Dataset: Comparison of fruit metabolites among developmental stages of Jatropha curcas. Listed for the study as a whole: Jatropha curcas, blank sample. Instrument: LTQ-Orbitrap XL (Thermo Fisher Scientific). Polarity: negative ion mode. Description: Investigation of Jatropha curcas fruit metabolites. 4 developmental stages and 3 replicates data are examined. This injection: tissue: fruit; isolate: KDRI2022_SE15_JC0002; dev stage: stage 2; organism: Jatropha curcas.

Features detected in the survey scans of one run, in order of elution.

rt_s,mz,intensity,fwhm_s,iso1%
1350,667.061,1.7e5,11,32
1350,589.046,1.2e5,25,34
1350,510.088,1.2e5,9,-
1352,288.998,8.7e5,12,13
1352,599.103,4.1e5,9,29
1352,335.040,3.1e5,11,19
1352,435.129,1.7e5,9,-
1352,812.196,1.0e5,9,-
1354,544.043,2.1e5,26,-
1356,1179.099,9.2e5,11,55
1356,623.160,5.0e5,9,35
1356,1141.120,3.9e5,11,62
1356,438.965,1.6e5,11,-
1356,393.176,1.5e5,9,-
1357,489.103,1.8e5,9,-
1359,686.371,1.2e5,5,-
1359,565.035,1.0e5,12,60
1363,603.097,9.4e5,9,31
1363,477.102,6.9e5,9,19
1363,395.191,1.8e5,9,-
1363,487.087,1.4e5,9,-
1363,480.025,1.1e5,9,44
1363,429.176,9.7e4,19,-
1363,514.185,9.6e4,9,-
1363,431.168,9.6e4,7,-
1364,979.067,8.5e5,14,45
1364,489.030,4.8e5,11,42
1364,243.160,1.2e5,9,-
1364,639.074,1.1e5,9,-
1366,441.081,8.3e5,11,22
1366,491.082,2.0e5,9,24
1366,507.059,1.9e5,19,56
1366,483.048,1.9e5,9,40
1368,740.108,4.8e5,9,36
1368,705.298,4.1e5,9,74
1368,299.048,1.3e5,7,-
1368,682.294,1.2e5,9,-
1370,1365.597,7.2e5,9,73
1370,728.139,1.9e5,9,-
1370,173.082,1.1e5,12,-
1370,415.006,1.1e5,12,-
1371,583.108,4.9e5,9,30
1371,629.113,1.9e5,9,28
1371,303.014,1.3e5,14,-
1373,571.144,1.1e5,9,-
1373,577.081,1.0e5,12,-
1375,552.046,6.2e5,17,58
1375,1091.119,3.2e5,12,58
1377,147.045,4.9e5,10,8
1377,670.206,2.0e5,10,39
1377,643.201,1.7e5,7,-
1377,501.160,1.1e5,10,-
1378,435.129,8.6e5,9,23
1378,623.103,2.9e5,9,-
1378,1279.561,1.2e5,7,-
1380,489.103,3.7e5,9,21
1380,567.207,2.6e5,9,27
1380,479.249,2.2e5,10,28
1380,737.134,2.2e5,7,-
1380,681.035,9.7e4,10,-
1382,1358.018,1.8e5,7,134
1384,537.124,4.8e5,8,24
1384,905.010,3.4e5,10,49
1384,1207.015,3.3e5,7,82
1384,1056.013,2.0e5,9,107
1384,839.129,1.5e5,7,-
1385,349.019,1.5e5,10,-
1385,1131.324,1.4e5,12,-
1385,617.113,1.0e5,13,-
1385,484.038,1.0e5,8,-
1385,625.176,1.0e5,7,-
1389,519.186,3.7e5,10,27
1389,507.113,2.7e5,8,20
1389,821.192,1.2e5,8,-
1389,868.295,1.1e5,8,-
1390,518.216,9.5e5,15,21
1390,167.035,3.2e5,12,-
1390,867.233,2.4e5,8,42
1390,313.071,2.3e5,12,22
1390,967.103,1.8e5,17,54
1390,613.132,1.0e5,8,-
1390,287.077,9.6e4,13,-
1392,798.216,7.4e5,10,33
1392,883.228,6.2e5,8,43
1392,485.084,6.1e5,10,25
1392,669.076,4.6e5,10,24
1392,899.223,3.0e5,7,43
1392,782.222,2.2e5,13,42
1392,1137.087,2.2e5,17,68
1392,512.103,2.0e5,10,32
1392,197.045,1.9e5,12,-
1392,926.263,1.9e5,8,46
1392,1011.275,1.8e5,7,33
1392,797.124,1.5e5,7,-
1392,285.040,1.3e5,10,-
1392,1027.270,1.3e5,7,-
1392,303.050,1.2e5,10,-
1392,1181.167,1.1e5,8,52
1394,539.056,2.7e5,7,42
1394,1079.118,1.8e5,10,59
1394,925.333,1.7e5,7,-
1394,536.227,1.7e5,15,-
1394,909.337,1.3e5,7,-
1395,393.176,9.7e5,8,18
1395,567.206,1.1e5,10,-
1395,479.118,1.0e5,7,-
1395,824.326,9.8e4,7,-
1397,641.113,2.6e5,10,30
1399,1129.062,3.5e5,22,49
1399,217.108,2.7e5,10,-
1399,847.134,2.3e5,9,62
1399,394.970,1.1e5,12,-
1400,491.045,5.9e5,14,44
1400,471.186,4.9e5,10,23
1400,482.040,4.2e5,12,55
1400,755.144,2.2e5,10,43
1400,455.212,1.7e5,7,-
1400,539.248,1.5e5,9,-
1400,965.087,1.2e5,19,66
1400,894.238,1.0e5,9,-
1402,1161.088,6.3e5,14,50
1402,564.027,2.3e5,19,-
1402,568.040,2.0e5,9,40
1402,1029.104,1.3e5,14,43
1404,580.040,3.5e5,14,51
1404,365.144,2.2e5,10,-
1404,1065.140,1.2e5,24,-
1404,1103.083,1.0e5,12,-
1406,583.107,5.4e5,9,30
1406,659.050,1.2e5,12,57
1407,564.529,1.2e5,21,-
1409,1047.129,1.3e5,42,51
1409,477.233,1.0e5,9,-
1409,225.065,1.0e5,43,-
1411,519.207,1.2e5,9,-
1413,377.181,6.5e5,9,15
1413,361.092,1.7e5,9,-
1413,739.149,1.2e5,14,-
1416,523.253,1.3e5,11,-
1416,391.139,1.3e5,14,-
1418,617.113,1.4e5,9,33
1420,619.238,1.2e5,19,43
1421,643.056,5.3e5,11,31
1421,755.144,4.9e5,9,39
1421,539.056,1.3e5,9,-
1423,171.066,1.9e5,11,-
1423,225.057,9.7e4,21,-
1425,447.092,7.2e5,9,23
1427,471.186,4.1e5,11,28
1427,720.315,1.9e5,7,26
1427,475.217,1.3e5,16,-
1427,435.129,1.3e5,11,-
1427,565.191,1.1e5,9,-
1429,631.092,4.5e5,12,35
1429,601.154,3.3e5,11,29
1429,573.123,2.4e5,9,-
1429,920.113,2.0e5,12,-
1429,1045.078,1.2e5,30,-
1430,183.030,9.3e5,30,-
1430,473.165,8.1e5,9,22
1430,559.201,1.1e5,9,-
1432,409.207,5.0e5,9,19
1432,758.315,2.5e5,7,-
1432,445.183,2.1e5,9,-
1432,629.175,1.6e5,9,-
1432,279.090,1.5e5,9,-
1434,497.165,2.4e5,9,23
1436,509.222,1.1e5,9,-
1439,287.149,7.5e5,9,12
1439,460.045,3.9e5,18,46
1439,163.040,2.7e5,11,-
1439,1270.206,1.1e5,12,64
1441,377.181,1.8e5,16,-
1441,957.073,1.3e5,14,-
1443,764.211,1.3e5,7,-
1443,523.238,1.1e5,9,-
1445,427.160,5.6e5,9,19
1445,409.207,4.9e5,9,-
1445,758.315,3.5e5,9,33
1445,445.183,2.0e5,11,-
1446,629.175,1.8e5,9,-
1446,463.254,1.4e5,11,-
1446,424.179,1.0e5,9,-
1448,431.097,4.7e5,11,23
1448,580.040,3.0e5,12,49
1448,449.108,1.6e5,9,29
1450,1161.088,5.2e5,12,57
1450,443.155,3.7e5,9,-
1452,617.113,6.7e5,11,29
1452,754.124,4.2e5,11,40
1452,625.270,2.9e5,12,33
1452,671.088,2.3e5,9,32
1452,398.036,1.8e5,16,-
1452,684.149,1.7e5,12,38
1452,371.017,1.3e5,11,-
1452,257.139,1.1e5,9,-
1453,477.233,1.2e5,14,-
1453,527.189,1.1e5,9,-
1453,943.046,1.1e5,18,69
1455,419.191,6.2e5,9,17
